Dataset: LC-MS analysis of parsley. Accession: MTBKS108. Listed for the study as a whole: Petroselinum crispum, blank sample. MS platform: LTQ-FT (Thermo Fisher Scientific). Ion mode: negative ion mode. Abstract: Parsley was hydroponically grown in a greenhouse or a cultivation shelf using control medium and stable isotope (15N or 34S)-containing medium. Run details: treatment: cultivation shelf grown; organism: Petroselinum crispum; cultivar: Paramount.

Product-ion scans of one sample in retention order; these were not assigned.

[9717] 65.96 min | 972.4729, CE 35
306.2701:100%; 307.3212:22%; 397.4305:4%; 498.3862:8%; 563.4240:8%
692.2881:8%; 702.2037:8%; 844.5121:10%; 852.8770:5%; 910.6702:10%
911.6399:11%; 929.4000:14%; 954.2831:10%; 955.4970:26%

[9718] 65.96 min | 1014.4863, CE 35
306.2039:100%; 339.1380:9%; 632.3641:13%; 670.2509:5%; 683.7700:6%
730.6407:8%; 791.5386:5%; 799.1544:4%; 931.4458:9%; 940.3612:8%
952.5448:7%; 969.9768:6%; 996.4016:16%; 997.7423:15%

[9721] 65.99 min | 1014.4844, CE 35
306.1373:100%; 307.2612:17%; 627.3678:8%; 715.6726:5%; 770.8602:6%
952.8298:5%; 968.3571:5%; 996.0865:6%; 996.6874:13%; 997.5984:28%

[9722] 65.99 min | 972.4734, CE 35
287.7867:5%; 306.2025:100%; 307.1618:28%; 327.1352:5%; 697.5217:5%
701.6020:6%; 803.7750:14%; 853.6383:4%; 911.4370:19%; 929.1447:12%
955.4678:49%

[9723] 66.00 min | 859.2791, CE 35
727.3120:100%

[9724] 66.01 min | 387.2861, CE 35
341.1655:100%; 343.3454:8%; 351.2872:4%; 369.2709:14%

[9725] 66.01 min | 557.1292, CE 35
511.3414:5%; 514.0979:100%; 538.9532:6%

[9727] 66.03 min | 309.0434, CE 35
171.1112:13%; 221.2368:5%; 229.0977:100%; 239.1653:24%; 273.2258:13%
291.2363:48%

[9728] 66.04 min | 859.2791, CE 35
727.2696:100%

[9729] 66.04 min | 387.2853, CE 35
327.2431:7%; 341.1749:100%; 343.2767:11%; 369.2807:10%

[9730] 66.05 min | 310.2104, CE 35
171.1080:28%; 172.0766:6%; 183.1295:10%; 222.2501:5%; 229.2715:13%
230.1248:100%; 239.2016:28%; 240.2089:30%; 251.2012:7%; 252.2125:5%
273.2184:12%; 274.3127:20%; 291.2671:64%; 292.2208:89%

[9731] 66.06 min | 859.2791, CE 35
727.2812:100%; 728.3899:45%

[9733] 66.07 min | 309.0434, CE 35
171.0760:16%; 183.1142:6%; 221.2120:6%; 229.1824:100%; 239.2429:33%
251.2449:7%; 273.2856:15%; 291.2071:76%

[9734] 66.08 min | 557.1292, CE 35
513.1622:100%

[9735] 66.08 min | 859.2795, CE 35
727.2914:100%; 728.3551:63%

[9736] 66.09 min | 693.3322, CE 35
304.1137:4%; 522.8691:4%; 559.0670:7%; 590.0055:10%; 599.4700:5%
647.2126:100%; 649.5663:7%; 657.4838:6%; 661.8387:6%; 673.0726:8%
674.7321:10%

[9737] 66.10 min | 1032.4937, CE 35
306.0930:19%; 321.0426:100%; 689.1450:76%; 702.4367:63%; 857.8990:39%
866.0505:47%; 887.4232:27%; 937.2780:78%; 971.6970:31%; 988.3916:40%
1001.4919:26%; 1003.3740:33%; 1014.3134:43%; 1015.5588:54%

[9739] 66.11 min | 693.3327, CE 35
349.1284:5%; 397.2036:5%; 456.4455:6%; 481.1218:6%; 574.5595:4%
589.3206:4%; 606.0865:5%; 645.3969:4%; 647.2606:100%; 649.3789:5%
670.6508:12%; 674.9096:5%; 675.6235:16%

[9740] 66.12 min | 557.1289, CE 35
471.2723:5%; 513.2366:100%

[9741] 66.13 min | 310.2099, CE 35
171.0883:17%; 172.1552:13%; 183.1235:15%; 184.0064:7%; 197.0199:6%
230.0865:67%; 239.2466:28%; 240.2191:24%; 251.1530:19%; 252.2379:9%
273.2382:7%; 274.3269:16%; 291.2738:64%; 292.2628:100%

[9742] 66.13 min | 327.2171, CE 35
171.1010:8%; 185.1592:11%; 197.1069:13%; 209.2193:12%; 283.2694:11%
291.3011:43%; 309.2659:100%

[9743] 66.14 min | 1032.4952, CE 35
588.4158:20%; 595.5343:13%; 704.0478:67%; 721.9319:15%; 723.2532:13%
742.1417:48%; 823.2065:24%; 857.2760:40%; 953.6786:30%; 970.4497:13%
972.0437:100%; 989.6407:30%; 1014.9136:69%; 1015.8297:32%

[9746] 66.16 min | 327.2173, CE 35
171.1092:14%; 185.1444:11%; 197.1681:14%; 209.2132:10%; 213.1612:6%
283.1447:8%; 291.2363:37%; 309.2481:100%

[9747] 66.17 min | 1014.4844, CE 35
306.2132:44%; 307.2083:27%; 308.1486:100%; 619.5148:15%; 643.2930:25%
668.1824:10%; 752.4032:13%; 851.4240:26%; 875.5004:30%; 902.9634:58%
971.9395:10%; 980.9163:62%; 997.4102:8%; 998.3794:25%

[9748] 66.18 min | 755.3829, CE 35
587.2762:22%; 672.6608:5%; 711.4960:100%; 737.2663:6%

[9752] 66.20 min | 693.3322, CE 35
397.4030:9%; 398.0923:6%; 477.3870:5%; 486.2238:4%; 631.1593:4%
633.7885:8%; 647.0882:19%; 648.2121:100%; 650.2993:4%; 662.3178:6%

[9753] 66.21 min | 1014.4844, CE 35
306.1184:100%; 307.2260:36%; 308.1605:35%; 484.4058:9%; 521.3678:4%
797.6630:11%; 847.9404:5%; 954.6219:7%; 984.8339:8%; 986.5527:20%
997.7435:6%; 998.5537:35%

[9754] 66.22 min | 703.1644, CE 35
617.1310:6%; 659.1843:100%

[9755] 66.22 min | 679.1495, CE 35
616.2177:5%; 635.2659:100%

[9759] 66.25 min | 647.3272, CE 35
235.0524:11%; 287.0214:10%; 379.2108:5%; 397.1751:100%; 415.2861:42%
587.2373:5%; 601.3487:7%; 617.5858:4%; 629.3873:10%

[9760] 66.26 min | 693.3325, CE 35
399.4207:16%; 415.3080:8%; 469.3210:11%; 592.0815:28%; 612.2984:8%
631.0778:32%; 635.2977:8%; 648.2809:12%; 649.0214:100%; 651.3756:19%
663.3260:7%; 673.0217:15%; 677.4022:18%; 678.1252:6%

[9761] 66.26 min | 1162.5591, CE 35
577.0436:8%; 613.2355:29%; 758.4187:16%; 790.1812:24%; 904.2362:11%
920.2750:50%; 1032.6331:8%; 1033.7887:7%; 1040.8933:12%; 1129.6792:6%
1134.2869:14%; 1143.8245:65%; 1144.4504:100%

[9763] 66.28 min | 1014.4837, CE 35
306.1821:100%; 952.4077:23%; 995.7230:5%; 996.5244:26%

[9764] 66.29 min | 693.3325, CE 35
397.0854:4%; 460.4497:6%; 473.7028:9%; 559.4460:7%; 592.8078:9%
631.0963:37%; 649.1801:100%; 651.4254:4%; 677.3035:19%

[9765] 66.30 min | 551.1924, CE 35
193.0989:40%; 311.3116:4%; 389.4266:6%; 409.2266:15%; 491.1053:5%
503.3764:100%; 508.5444:4%; 519.5522:5%; 533.2025:48%

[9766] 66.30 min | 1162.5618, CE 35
585.4789:8%; 776.3113:10%; 855.1863:13%; 1033.9235:9%; 1100.1556:12%
1115.7129:12%; 1125.4357:17%; 1144.1467:100%; 1144.8530:23%

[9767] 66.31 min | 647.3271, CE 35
235.2012:8%; 249.1925:4%; 253.1615:5%; 287.0563:4%; 305.0891:7%
397.2523:100%; 415.2827:59%; 603.2092:6%; 604.4824:5%; 611.2943:8%
629.3230:6%

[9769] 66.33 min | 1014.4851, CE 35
288.1105:4%; 306.1636:100%; 781.4629:5%; 952.3895:14%; 996.5394:21%
997.4463:6%

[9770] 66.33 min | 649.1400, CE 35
397.2722:14%; 398.3109:13%; 414.9999:4%; 416.3235:6%; 602.6959:4%
605.2604:100%

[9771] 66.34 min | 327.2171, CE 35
139.1603:5%; 171.0806:100%; 199.1881:5%; 201.1163:87%; 275.3267:36%
285.0709:5%; 293.2422:43%; 311.2737:77%

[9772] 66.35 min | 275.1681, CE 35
257.1418:100%

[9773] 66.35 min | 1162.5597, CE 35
467.1375:12%; 477.2438:32%; 719.5281:15%; 730.9044:54%; 820.3070:11%
835.3750:18%; 858.6133:7%; 901.6398:36%; 1069.3242:27%; 1119.2167:9%
1144.4746:100%; 1145.3899:13%

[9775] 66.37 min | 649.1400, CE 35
397.1081:12%; 398.2017:8%; 415.1518:6%; 605.2503:100%

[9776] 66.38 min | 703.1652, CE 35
545.2556:9%; 659.1178:17%; 660.3047:100%

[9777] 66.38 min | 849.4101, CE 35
477.0624:32%; 479.2711:33%; 523.3486:42%; 538.9388:11%; 579.4139:100%
753.3641:21%; 763.5173:43%; 785.5709:56%; 803.4915:30%; 805.1965:46%
805.8259:33%; 817.4186:36%; 818.9514:14%; 830.2595:53%

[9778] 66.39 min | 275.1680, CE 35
257.1446:100%

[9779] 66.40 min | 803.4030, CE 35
591.1923:5%; 759.3795:7%; 775.0718:4%; 785.4385:100%

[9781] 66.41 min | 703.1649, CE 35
545.2477:8%; 659.3171:41%; 660.3317:100%

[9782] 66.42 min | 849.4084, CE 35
384.2870:43%; 508.8581:37%; 563.5939:34%; 595.4156:89%; 643.9216:48%
657.1403:55%; 773.2258:34%; 785.7833:37%; 787.3603:63%; 788.4694:29%
789.8876:37%; 802.6661:100%; 803.4592:48%; 839.9333:50%

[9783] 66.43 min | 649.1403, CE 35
191.0674:7%; 294.1526:5%; 318.8459:9%; 398.0834:4%; 459.4403:6%
487.5150:8%; 536.3528:5%; 603.2974:17%; 604.3121:39%; 605.2665:7%
606.3246:100%; 618.3525:6%; 631.7429:6%; 640.9819:4%

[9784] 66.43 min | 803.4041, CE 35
591.3238:5%; 609.4214:9%; 759.2978:4%; 785.5153:100%

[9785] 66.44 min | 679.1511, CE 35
635.2250:100%; 656.9947:5%

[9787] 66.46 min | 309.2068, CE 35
171.0152:14%; 183.1172:18%; 229.1139:16%; 239.2483:17%; 251.2180:19%
265.2127:8%; 273.2313:5%; 291.2448:100%

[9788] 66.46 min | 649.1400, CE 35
602.0086:8%; 603.8317:9%; 604.8132:26%; 606.3108:100%; 613.0888:6%
631.2358:20%; 632.2031:10%

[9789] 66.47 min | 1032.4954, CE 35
670.3881:23%; 697.5377:13%; 743.6891:66%; 810.7386:33%; 902.9163:23%
928.5621:56%; 933.5823:18%; 1013.0618:100%; 1014.1299:14%

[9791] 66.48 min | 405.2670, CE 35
341.4213:28%; 359.2944:100%; 387.3425:12%

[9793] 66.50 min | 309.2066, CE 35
171.0615:15%; 183.1270:18%; 229.1082:11%; 239.2640:16%; 251.2669:12%
273.2136:5%; 291.2499:100%

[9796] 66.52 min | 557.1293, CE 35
401.3900:4%; 513.4020:14%; 514.1732:100%; 526.6270:6%; 540.1530:5%
551.3036:6%

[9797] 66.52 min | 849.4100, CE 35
451.3658:17%; 465.1154:40%; 483.9845:36%; 537.3290:19%; 606.2899:15%
625.5040:17%; 703.4775:20%; 722.1752:37%; 732.6415:33%; 786.1209:53%
791.3950:26%; 805.5316:44%; 822.9730:43%; 831.6937:100%

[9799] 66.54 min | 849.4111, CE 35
501.5214:46%; 516.4171:88%; 686.3654:81%; 725.4344:42%; 748.4639:72%
756.5380:48%; 761.6307:80%; 768.5699:36%; 806.3734:94%; 814.1436:33%
818.7852:100%; 821.8735:35%; 828.3909:82%; 831.7888:37%

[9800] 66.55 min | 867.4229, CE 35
460.8451:10%; 511.4556:11%; 563.1274:14%; 587.5914:46%; 593.4151:16%
615.5887:12%; 694.2219:14%; 733.5054:11%; 735.4367:10%; 786.4684:34%
800.3311:35%; 823.5104:100%; 835.5568:10%; 849.3813:18%

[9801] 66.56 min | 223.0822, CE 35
161.0511:12%; 163.0448:100%; 179.0686:42%

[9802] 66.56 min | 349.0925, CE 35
163.1442:5%; 201.0383:100%; 219.1539:5%; 303.3173:18%; 305.3355:13%
330.2475:31%; 331.2544:11%; 333.4094:7%

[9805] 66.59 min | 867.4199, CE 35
543.3004:23%; 587.0927:30%; 664.4108:33%; 737.3607:41%; 779.7833:23%
793.0211:24%; 806.7363:53%; 808.6478:47%; 820.9272:100%; 822.6721:46%
823.4613:73%; 831.2531:36%; 836.6710:89%; 849.1588:27%

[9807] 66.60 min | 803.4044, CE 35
467.2103:5%; 480.2374:8%; 688.4704:6%; 689.7050:4%; 705.3982:4%
757.9055:18%; 760.3593:8%; 782.1669:10%; 785.7061:32%; 786.5102:100%

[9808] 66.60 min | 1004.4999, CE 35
306.1092:100%; 658.4299:7%; 932.1536:9%; 958.4451:5%; 969.2119:35%
972.2600:5%; 986.1533:6%; 986.8033:7%

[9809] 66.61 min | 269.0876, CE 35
207.1525:5%; 223.1159:100%; 225.1490:22%; 251.2775:24%

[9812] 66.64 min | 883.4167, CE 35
470.9929:74%; 485.0587:16%; 519.4565:29%; 559.4380:83%; 752.6541:51%
759.1885:24%; 796.3775:15%; 804.4630:9%; 806.6581:81%; 825.4406:43%
837.7135:9%; 839.1988:65%; 851.4754:26%; 865.4383:100%

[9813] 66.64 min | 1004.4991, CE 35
306.0858:100%; 369.1946:19%; 753.3104:5%; 812.6455:5%; 919.6853:6%
921.0435:4%; 930.0278:15%; 938.2388:4%; 942.5344:5%; 960.1582:37%
960.8646:7%; 966.4449:5%; 972.8472:4%; 986.4843:54%

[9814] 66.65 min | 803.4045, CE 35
405.2800:4%; 744.4974:6%; 754.9202:6%; 757.9506:7%; 785.5434:19%
786.5471:100%

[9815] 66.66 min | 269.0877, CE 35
148.9243:7%; 223.1103:100%; 225.0914:29%; 227.0963:5%; 251.1088:20%

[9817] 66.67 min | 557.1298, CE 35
471.2595:5%; 513.1367:100%

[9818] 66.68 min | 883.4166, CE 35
323.3413:37%; 429.0752:24%; 443.4578:30%; 449.0943:26%; 522.6310:16%
529.2384:15%; 625.4559:11%; 635.7629:18%; 754.4289:82%; 759.5794:14%
837.1017:100%; 838.4077:28%; 851.1122:12%; 864.7578:23%

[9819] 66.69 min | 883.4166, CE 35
284.3027:54%; 299.8500:39%; 306.1443:37%; 424.3773:61%; 559.4069:44%
713.8348:30%; 722.3801:43%; 729.3930:29%; 765.7336:64%; 785.8090:33%
821.9872:100%; 848.3353:36%; 865.3953:54%; 866.5236:76%

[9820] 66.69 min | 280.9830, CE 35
136.9790:14%; 142.9988:9%; 160.9800:9%; 173.1543:13%; 181.1157:9%
197.2317:12%; 201.1661:5%; 235.0481:61%; 237.2200:45%; 239.2635:6%
261.2962:8%; 263.1490:100%; 265.1561:79%

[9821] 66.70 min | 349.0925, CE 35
121.0966:4%; 201.0628:100%; 253.0448:6%; 303.1190:6%; 330.1854:20%
331.1319:20%

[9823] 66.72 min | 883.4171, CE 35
320.1098:34%; 637.4329:22%; 702.6055:33%; 734.6742:33%; 797.4164:41%
818.5480:33%; 838.2114:75%; 840.4196:39%; 846.5480:29%; 852.6622:22%
862.3842:100%; 865.7839:91%; 866.5597:100%; 867.7782:48%

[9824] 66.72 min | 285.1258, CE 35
169.1739:6%; 197.1297:5%; 223.2849:13%; 241.2128:45%; 253.1023:25%
267.0603:100%; 269.2982:26%

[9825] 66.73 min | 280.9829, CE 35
96.8851:6%; 155.0680:6%; 197.1512:7%; 211.1911:12%; 221.2041:14%
223.0745:9%; 224.9154:9%; 234.9176:42%; 236.9279:44%; 246.7310:4%
261.1309:14%; 263.0817:100%; 265.0918:64%

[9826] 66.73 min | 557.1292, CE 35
469.4095:5%; 470.2136:6%; 484.4229:7%; 500.2902:5%; 514.1221:100%
539.4572:5%

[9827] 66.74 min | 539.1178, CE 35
215.9791:15%; 335.1813:21%; 355.2811:19%; 375.0507:20%; 377.3311:17%
387.3318:24%; 443.6746:23%; 474.8234:25%; 492.4539:25%; 493.2672:100%
499.2519:13%; 511.3214:22%; 521.4405:35%; 523.0148:34%

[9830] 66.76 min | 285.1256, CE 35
205.1968:8%; 213.0822:9%; 239.3019:5%; 241.2146:46%; 253.1699:26%
267.1628:100%; 269.2237:11%

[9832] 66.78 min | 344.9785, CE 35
160.8704:5%; 281.0798:100%; 301.1918:7%; 327.2560:25%

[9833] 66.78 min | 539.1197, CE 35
187.0912:19%; 259.2763:30%; 360.2075:14%; 388.2217:27%; 392.8391:29%
431.3136:24%; 445.3730:15%; 447.4506:18%; 477.2549:23%; 494.2282:18%
495.2585:36%; 510.8890:24%; 520.3637:100%; 521.1365:40%

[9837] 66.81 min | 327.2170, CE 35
171.0721:7%; 185.2083:10%; 197.1470:18%; 201.1531:5%; 209.1705:12%
227.0434:8%; 283.1886:15%; 291.3028:45%; 309.2839:100%

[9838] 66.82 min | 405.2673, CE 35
287.2911:6%; 341.3363:23%; 359.3482:100%; 386.8426:4%; 387.4664:20%

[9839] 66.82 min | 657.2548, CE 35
581.4617:62%; 610.9593:7%; 613.3234:55%; 625.3894:100%; 639.3112:13%

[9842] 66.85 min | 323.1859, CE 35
170.9798:12%; 209.0964:6%; 237.1420:7%; 253.2744:30%; 279.1598:11%
287.2997:14%; 294.9893:5%; 305.2191:100%

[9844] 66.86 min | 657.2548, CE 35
581.3835:65%; 595.4727:5%; 613.4587:75%; 625.3846:100%; 639.4234:7%

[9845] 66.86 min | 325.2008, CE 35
162.9966:8%; 169.0493:10%; 197.1627:37%; 209.0533:12%; 211.1510:22%
223.1780:8%; 235.2224:11%; 237.1733:21%; 245.2000:18%; 249.1951:10%
267.2188:9%; 281.1665:10%; 289.2189:31%; 307.1872:100%

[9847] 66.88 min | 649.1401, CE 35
605.2894:100%; 631.1984:6%
